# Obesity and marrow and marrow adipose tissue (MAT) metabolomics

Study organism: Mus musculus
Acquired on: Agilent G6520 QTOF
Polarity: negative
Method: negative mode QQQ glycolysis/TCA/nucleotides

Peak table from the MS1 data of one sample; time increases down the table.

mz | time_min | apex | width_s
447.3 | 17.62 | 5.0e2 | 76
420.2 | 17.62 | 3.2e2 | 8
365.9 | 17.63 | 6.5e2 | 14
313.0 | 17.63 | 5.2e2 | 25
435.3 | 17.63 | 3.1e2 | 8
471.3 | 17.63 | 3.0e2 | 8
474.3 | 17.65 | 4.5e2 | 15
116.1 | 17.65 | 4.4e2 | 8
233.1 | 17.65 | 4.0e2 | 21
306.1 | 17.65 | 3.9e2 | 7
227.2 | 17.65 | 3.9e2 | 11
579.3 | 17.65 | 3.9e2 | 7
475.3 | 17.65 | 3.8e2 | 21
329.1 | 17.65 | 3.6e2 | 18
253.2 | 17.65 | 3.4e2 | 12
372.9 | 17.65 | 3.2e2 | 16
412.8 | 17.67 | 5.1e2 | 29
345.1 | 17.67 | 4.9e2 | 23
546.3 | 17.67 | 4.0e2 | 21
257.9 | 17.68 | 6.9e2 | 4
270.9 | 17.68 | 4.2e2 | 20
261.0 | 17.68 | 3.6e2 | 16
268.9 | 17.70 | 8.7e2 | 17
458.2 | 17.70 | 4.0e2 | 11
464.3 | 17.72 | 5.8e2 | 77
444.9 | 17.72 | 4.9e2 | 6
442.9 | 17.72 | 4.4e2 | 12
315.0 | 17.72 | 3.6e2 | 4
517.3 | 17.73 | 7.4e2 | 76
352.9 | 17.73 | 6.6e2 | 16
223.0 | 17.73 | 6.0e2 | 9
177.0 | 17.73 | 4.5e2 | 33
440.9 | 17.73 | 4.4e2 | 13
527.3 | 17.73 | 3.8e2 | 12
289.9 | 17.75 | 5.4e2 | 28
516.3 | 17.75 | 4.0e2 | 12
522.9 | 17.77 | 9.4e2 | 8
481.0 | 17.77 | 9.3e2 | 6
193.0 | 17.77 | 8.0e2 | 9
311.1 | 17.77 | 6.2e2 | 21
460.0 | 17.77 | 5.9e2 | 9
196.0 | 17.77 | 5.9e2 | 17
209.9 | 17.77 | 5.7e2 | 29
393.0 | 17.77 | 5.1e2 | 16
540.9 | 17.78 | 7.4e2 | 6
279.2 | 17.78 | 7.3e2 | 96
423.1 | 17.78 | 5.3e2 | 9
506.3 | 17.78 | 3.8e2 | 20
281.2 | 17.82 | 9.4e2 | 4
237.0 | 17.82 | 3.1e2 | 6
79.0 | 17.83 | 9.7e2 | 13
275.0 | 17.83 | 3.2e2 | 13
137.0 | 17.85 | 9.6e2 | 7
519.1 | 17.85 | 9.2e2 | 5
425.0 | 17.85 | 7.0e2 | 16
251.0 | 17.85 | 6.8e2 | 11
334.9 | 17.85 | 6.3e2 | 9
806.1 | 17.85 | 6.1e2 | 7
697.4 | 17.85 | 4.3e2 | 46
394.9 | 17.85 | 4.0e2 | 14
395.9 | 17.85 | 3.1e2 | 16
482.9 | 17.87 | 5.3e2 | 14
365.1 | 17.87 | 5.1e2 | 5
403.0 | 17.87 | 4.8e2 | 19
368.9 | 17.87 | 4.7e2 | 9
371.0 | 17.87 | 3.9e2 | 8
483.0 | 17.88 | 5.7e2 | 15
371.9 | 17.88 | 3.9e2 | 18
191.0 | 17.88 | 3.0e2 | 13
319.0 | 17.90 | 7.5e2 | 16
560.9 | 17.90 | 5.6e2 | 30
471.9 | 17.90 | 4.5e2 | 35
458.2 | 17.90 | 3.3e2 | 8
455.1 | 17.92 | 9.4e2 | 21
253.0 | 17.92 | 9.3e2 | 11
475.0 | 17.92 | 6.3e2 | 14
350.9 | 17.92 | 5.8e2 | 20
543.1 | 17.92 | 4.4e2 | 13
485.0 | 17.92 | 3.8e2 | 8
136.9 | 17.92 | 3.5e2 | 11
216.9 | 17.93 | 8.2e2 | 6
449.3 | 17.93 | 5.4e2 | 9
416.0 | 17.93 | 4.4e2 | 8
513.0 | 17.93 | 3.6e2 | 7
500.9 | 17.93 | 3.5e2 | 5
325.2 | 17.93 | 3.4e2 | 15
453.0 | 17.95 | 9.6e2 | 12
573.0 | 17.95 | 8.4e2 | 6
264.0 | 17.95 | 6.7e2 | 10
271.0 | 17.95 | 6.2e2 | 11
369.0 | 17.95 | 6.0e2 | 13
557.1 | 17.95 | 4.4e2 | 8
390.2 | 17.95 | 3.1e2 | 6
447.0 | 17.96 | 1.0e3 | 7
169.0 | 17.96 | 9.3e2 | 16
408.9 | 17.96 | 9.2e2 | 8
601.0 | 17.96 | 7.0e2 | 8
429.0 | 17.96 | 5.0e2 | 17
669.0 | 17.96 | 5.0e2 | 4
499.3 | 17.96 | 4.7e2 | 20
476.9 | 17.96 | 3.5e2 | 7
349.0 | 17.98 | 9.8e2 | 10
368.0 | 17.98 | 7.8e2 | 7
506.9 | 17.98 | 5.2e2 | 5
297.0 | 17.98 | 4.8e2 | 22
374.0 | 17.98 | 4.3e2 | 7
390.9 | 17.98 | 4.0e2 | 4
603.0 | 17.98 | 3.3e2 | 5
432.3 | 17.98 | 2.8e2 | 8
421.2 | 17.98 | 2.4e2 | 6
112.1 | 18.00 | 4.4e2 | 11
196.0 | 18.00 | 4.0e2 | 5
329.1 | 18.00 | 3.1e2 | 12
134.9 | 18.01 | 8.0e2 | 26
493.0 | 18.01 | 5.5e2 | 12
552.9 | 18.01 | 5.2e2 | 8
505.0 | 18.01 | 5.2e2 | 5
504.9 | 18.01 | 4.7e2 | 8
579.3 | 18.01 | 4.2e2 | 11
434.3 | 18.01 | 3.4e2 | 14
89.0 | 18.03 | 5.6e2 | 10
375.1 | 18.03 | 5.5e2 | 8
196.0 | 18.03 | 5.3e2 | 7
443.9 | 18.03 | 3.8e2 | 5
269.9 | 18.05 | 5.1e2 | 16
198.0 | 18.05 | 4.5e2 | 6
347.9 | 18.05 | 4.1e2 | 23
173.1 | 18.05 | 3.1e2 | 6
415.2 | 18.05 | 2.8e2 | 9
340.9 | 18.06 | 6.4e2 | 10
115.0 | 18.10 | 6.8e2 | 8
277.0 | 18.10 | 6.1e2 | 22
161.0 | 18.11 | 6.4e2 | 5
199.8 | 18.13 | 8.0e2 | 21
257.9 | 18.13 | 7.8e2 | 7
253.2 | 18.13 | 4.2e2 | 24
311.1 | 18.13 | 3.6e2 | 19
544.3 | 18.13 | 3.5e2 | 10
490.8 | 18.13 | 3.3e2 | 16
187.1 | 18.15 | 4.7e2 | 14
239.0 | 18.16 | 3.5e2 | 6
329.1 | 18.16 | 2.4e2 | 7
157.0 | 18.18 | 3.5e2 | 11
201.9 | 18.18 | 2.2e2 | 7
293.9 | 18.20 | 9.5e2 | 16
259.9 | 18.20 | 6.5e2 | 43
251.0 | 18.20 | 3.4e2 | 12
176.0 | 18.21 | 5.2e2 | 40
545.3 | 18.21 | 4.0e2 | 12
665.3 | 18.21 | 3.7e2 | 15
471.3 | 18.23 | 5.9e2 | 19
516.3 | 18.23 | 4.5e2 | 28
136.9 | 18.23 | 4.4e2 | 19
331.0 | 18.23 | 4.1e2 | 9
306.1 | 18.23 | 3.5e2 | 14
699.4 | 18.23 | 3.4e2 | 8
255.8 | 18.23 | 3.4e2 | 8
476.3 | 18.23 | 3.3e2 | 9
459.3 | 18.23 | 3.3e2 | 12
329.0 | 18.23 | 3.2e2 | 7
164.8 | 18.25 | 8.4e2 | 19
119.0 | 18.25 | 8.2e2 | 38
116.1 | 18.25 | 7.8e2 | 14
403.0 | 18.25 | 5.3e2 | 14
297.8 | 18.25 | 4.2e2 | 9
465.3 | 18.25 | 3.7e2 | 6
198.0 | 18.25 | 3.4e2 | 10
416.3 | 18.25 | 3.3e2 | 9
327.0 | 18.26 | 9.4e2 | 10
530.3 | 18.26 | 8.7e2 | 202
270.9 | 18.26 | 6.6e2 | 7
474.3 | 18.26 | 5.0e2 | 49
434.3 | 18.26 | 4.9e2 | 108
527.3 | 18.26 | 4.4e2 | 28
546.3 | 18.26 | 4.4e2 | 18
605.3 | 18.26 | 3.5e2 | 7
435.3 | 18.26 | 3.4e2 | 10
288.1 | 18.26 | 3.0e2 | 7
635.4 | 18.28 | 8.0e2 | 39
446.2 | 18.28 | 6.1e2 | 13
449.3 | 18.28 | 6.0e2 | 56
155.9 | 18.28 | 5.8e2 | 16
418.2 | 18.28 | 5.7e2 | 26
401.2 | 18.28 | 3.5e2 | 15
591.3 | 18.28 | 3.4e2 | 7
375.2 | 18.28 | 3.1e2 | 11
257.9 | 18.30 | 6.3e2 | 20
137.0 | 18.30 | 5.7e2 | 21
447.3 | 18.30 | 5.5e2 | 21
274.0 | 18.30 | 4.8e2 | 14
341.0 | 18.30 | 4.5e2 | 19
211.9 | 18.30 | 4.3e2 | 10
214.9 | 18.30 | 4.2e2 | 4
511.3 | 18.30 | 3.7e2 | 11
316.1 | 18.30 | 3.7e2 | 4
313.1 | 18.30 | 3.6e2 | 11
388.1 | 18.30 | 2.7e2 | 8
134.9 | 18.31 | 7.9e2 | 5
491.3 | 18.31 | 6.2e2 | 9
233.1 | 18.31 | 4.7e2 | 27
275.1 | 18.31 | 2.8e2 | 10
97.0 | 18.36 | 4.1e2 | 5
636.4 | 18.36 | 3.7e2 | 14
291.1 | 18.36 | 3.6e2 | 12
476.3 | 18.36 | 3.3e2 | 18
444.0 | 18.38 | 4.0e2 | 10
211.0 | 18.38 | 3.8e2 | 7
439.1 | 18.40 | 9.7e2 | 9
368.0 | 18.40 | 8.8e2 | 10
419.1 | 18.40 | 7.0e2 | 16
115.0 | 18.40 | 5.9e2 | 6
729.4 | 18.40 | 4.2e2 | 8
136.9 | 18.40 | 3.7e2 | 35
405.0 | 18.41 | 9.4e2 | 13
510.0 | 18.41 | 6.4e2 | 11
428.1 | 18.41 | 6.2e2 | 10
640.0 | 18.41 | 6.1e2 | 8
380.9 | 18.41 | 3.7e2 | 23
450.0 | 18.43 | 7.4e2 | 9
420.0 | 18.43 | 5.0e2 | 13
291.1 | 18.43 | 5.0e2 | 22
730.1 | 18.43 | 4.2e2 | 5
59.0 | 18.45 | 5.2e2 | 10
117.0 | 18.45 | 4.7e2 | 16
363.1 | 18.45 | 4.2e2 | 5
540.1 | 18.45 | 3.3e2 | 6
482.0 | 18.46 | 5.7e2 | 14
347.2 | 18.46 | 4.7e2 | 14
611.1 | 18.48 | 3.2e2 | 6
227.2 | 18.50 | 5.8e2 | 32
134.9 | 18.50 | 5.5e2 | 7
277.0 | 18.50 | 3.3e2 | 4
261.1 | 18.50 | 2.7e2 | 10
502.3 | 18.51 | 5.4e2 | 19
311.2 | 18.51 | 4.5e2 | 17
361.2 | 18.51 | 4.0e2 | 13
408.2 | 18.51 | 3.7e2 | 11
375.2 | 18.51 | 3.4e2 | 6
353.9 | 18.53 | 3.0e2 | 9
558.3 | 18.53 | 2.4e2 | 9
112.9 | 18.55 | 4.6e2 | 9
661.4 | 18.55 | 3.8e2 | 19
331.1 | 18.55 | 3.4e2 | 5
506.3 | 18.56 | 4.7e2 | 41
605.3 | 18.56 | 3.9e2 | 16
240.9 | 18.56 | 2.8e2 | 9
329.1 | 18.58 | 4.0e2 | 15
201.8 | 18.58 | 3.6e2 | 13
543.3 | 18.58 | 3.0e2 | 8
236.9 | 18.58 | 2.8e2 | 10
59.0 | 18.59 | 5.7e2 | 14
560.9 | 18.59 | 4.2e2 | 19
253.2 | 18.59 | 4.2e2 | 16
317.1 | 18.59 | 3.4e2 | 13
335.9 | 18.61 | 8.5e2 | 11
697.4 | 18.61 | 3.9e2 | 39
332.0 | 18.61 | 3.2e2 | 11
329.0 | 18.61 | 2.9e2 | 18
784.2 | 18.63 | 9.9e2 | 4
257.9 | 18.63 | 9.1e2 | 13
518.3 | 18.64 | 3.3e2 | 12
558.3 | 18.64 | 3.1e2 | 11
176.0 | 18.66 | 5.4e2 | 49
420.2 | 18.66 | 5.0e2 | 31
401.2 | 18.66 | 4.1e2 | 11
117.0 | 18.66 | 3.9e2 | 9
187.1 | 18.66 | 3.6e2 | 7
257.9 | 18.68 | 5.3e2 | 5
173.1 | 18.68 | 3.9e2 | 9
591.3 | 18.68 | 3.8e2 | 52
227.2 | 18.68 | 3.6e2 | 6
465.2 | 18.68 | 3.6e2 | 28
403.2 | 18.68 | 2.9e2 | 14
388.1 | 18.69 | 4.8e2 | 25
727.4 | 18.69 | 3.7e2 | 19
290.9 | 18.71 | 9.3e2 | 31
274.1 | 18.71 | 7.2e2 | 20
155.9 | 18.71 | 4.4e2 | 37
408.3 | 18.71 | 4.2e2 | 8
499.3 | 18.73 | 7.0e2 | 22
211.9 | 18.73 | 5.3e2 | 29
248.0 | 18.73 | 4.4e2 | 36
544.3 | 18.73 | 4.1e2 | 11
212.9 | 18.73 | 3.3e2 | 9
578.8 | 18.73 | 3.2e2 | 17
372.1 | 18.73 | 2.9e2 | 7
485.3 | 18.74 | 6.5e2 | 54
251.0 | 18.74 | 4.9e2 | 31
579.3 | 18.74 | 4.8e2 | 28
527.3 | 18.74 | 4.7e2 | 57
681.4 | 18.74 | 3.7e2 | 43
255.8 | 18.74 | 3.7e2 | 5
581.4 | 18.74 | 3.5e2 | 11
664.3 | 18.74 | 3.5e2 | 9
326.0 | 18.76 | 5.4e2 | 46
214.9 | 18.76 | 4.0e2 | 16
472.3 | 18.78 | 7.6e2 | 73
119.0 | 18.78 | 7.3e2 | 53
169.0 | 18.78 | 5.1e2 | 13
405.0 | 18.78 | 4.1e2 | 12
323.0 | 18.79 | 6.2e2 | 8
368.9 | 18.79 | 4.4e2 | 36
390.2 | 18.79 | 4.2e2 | 13
514.3 | 18.79 | 4.2e2 | 40
270.9 | 18.79 | 3.7e2 | 7
459.3 | 18.79 | 3.6e2 | 16
403.0 | 18.81 | 5.6e2 | 108
458.2 | 18.81 | 4.5e2 | 59
636.4 | 18.81 | 3.3e2 | 10
456.8 | 18.83 | 5.1e2 | 90
157.0 | 18.83 | 4.8e2 | 23
332.9 | 18.83 | 4.1e2 | 51
529.3 | 18.84 | 9.3e2 | 85
325.2 | 18.84 | 3.8e2 | 33
375.2 | 18.84 | 3.5e2 | 30
291.1 | 18.84 | 3.3e2 | 16
414.8 | 18.84 | 3.1e2 | 9
380.9 | 18.84 | 2.9e2 | 7
329.0 | 18.86 | 5.3e2 | 22
173.1 | 18.86 | 3.3e2 | 6
288.1 | 18.86 | 3.3e2 | 17
261.1 | 18.88 | 3.2e2 | 13
390.3 | 18.89 | 4.7e2 | 7
212.9 | 18.89 | 4.3e2 | 6
471.3 | 18.89 | 4.2e2 | 36
401.2 | 18.89 | 3.8e2 | 23
500.3 | 18.89 | 3.6e2 | 29
476.3 | 18.89 | 3.2e2 | 20
306.1 | 18.91 | 5.4e2 | 47
545.3 | 18.91 | 4.0e2 | 16
518.9 | 18.91 | 2.7e2 | 8
671.3 | 18.93 | 7.3e2 | 20
331.1 | 18.93 | 3.9e2 | 10
580.1 | 18.93 | 3.6e2 | 18
475.8 | 18.93 | 3.5e2 | 32
661.4 | 18.93 | 3.2e2 | 7
412.8 | 18.94 | 7.8e2 | 41
233.1 | 18.94 | 5.6e2 | 54
253.0 | 18.94 | 5.4e2 | 33
214.9 | 18.94 | 5.0e2 | 8
413.8 | 18.94 | 3.8e2 | 13
511.3 | 18.94 | 3.4e2 | 13
339.0 | 18.96 | 7.9e2 | 58
251.0 | 18.96 | 4.9e2 | 30
332.1 | 18.96 | 4.6e2 | 7
255.8 | 18.96 | 3.8e2 | 5
112.1 | 18.96 | 3.8e2 | 10
699.4 | 18.96 | 3.2e2 | 20
415.2 | 18.96 | 2.9e2 | 13
442.9 | 18.98 | 8.2e2 | 53
517.3 | 18.98 | 7.1e2 | 113
131.0 | 18.98 | 3.9e2 | 12
638.3 | 18.98 | 3.4e2 | 7
361.1 | 19.01 | 6.7e2 | 6
528.3 | 19.01 | 3.8e2 | 49
329.1 | 19.03 | 5.0e2 | 26
136.9 | 19.04 | 5.5e2 | 37
408.3 | 19.04 | 3.9e2 | 14
581.4 | 19.04 | 3.2e2 | 10
257.9 | 19.06 | 6.4e2 | 20
169.0 | 19.06 | 4.7e2 | 20
317.1 | 19.06 | 3.4e2 | 10
345.1 | 19.08 | 8.8e2 | 39
276.9 | 19.08 | 6.9e2 | 29
637.3 | 19.08 | 6.4e2 | 64
440.9 | 19.08 | 5.4e2 | 119
460.2 | 19.08 | 5.4e2 | 62
421.2 | 19.09 | 7.0e2 | 44
116.1 | 19.09 | 6.0e2 | 49
297.8 | 19.09 | 5.1e2 | 9
249.1 | 19.13 | 8.7e2 | 14
227.2 | 19.13 | 3.7e2 | 10
367.1 | 19.13 | 3.5e2 | 20
390.2 | 19.13 | 3.3e2 | 12
156.9 | 19.13 | 3.2e2 | 7
316.1 | 19.14 | 4.8e2 | 34
353.9 | 19.14 | 2.6e2 | 4
253.2 | 19.16 | 4.5e2 | 25
211.9 | 19.16 | 3.8e2 | 13
117.0 | 19.16 | 3.4e2 | 9
663.3 | 19.18 | 5.0e2 | 163
361.1 | 19.18 | 3.8e2 | 6
259.9 | 19.19 | 7.2e2 | 89
519.2 | 19.19 | 3.8e2 | 36
543.3 | 19.21 | 3.8e2 | 24
580.1 | 19.21 | 3.2e2 | 5
257.9 | 19.22 | 6.7e2 | 7
169.0 | 19.22 | 5.6e2 | 8
673.3 | 19.22 | 5.6e2 | 107
445.2 | 19.22 | 5.4e2 | 60
605.3 | 19.22 | 3.4e2 | 18
665.3 | 19.22 | 3.3e2 | 14
332.1 | 19.22 | 3.3e2 | 13
565.3 | 19.24 | 2.6e2 | 16
516.3 | 19.26 | 4.9e2 | 156
471.3 | 19.26 | 4.9e2 | 28
514.3 | 19.26 | 4.8e2 | 14
131.0 | 19.26 | 3.6e2 | 7
490.8 | 19.27 | 4.8e2 | 97
500.3 | 19.27 | 3.6e2 | 7
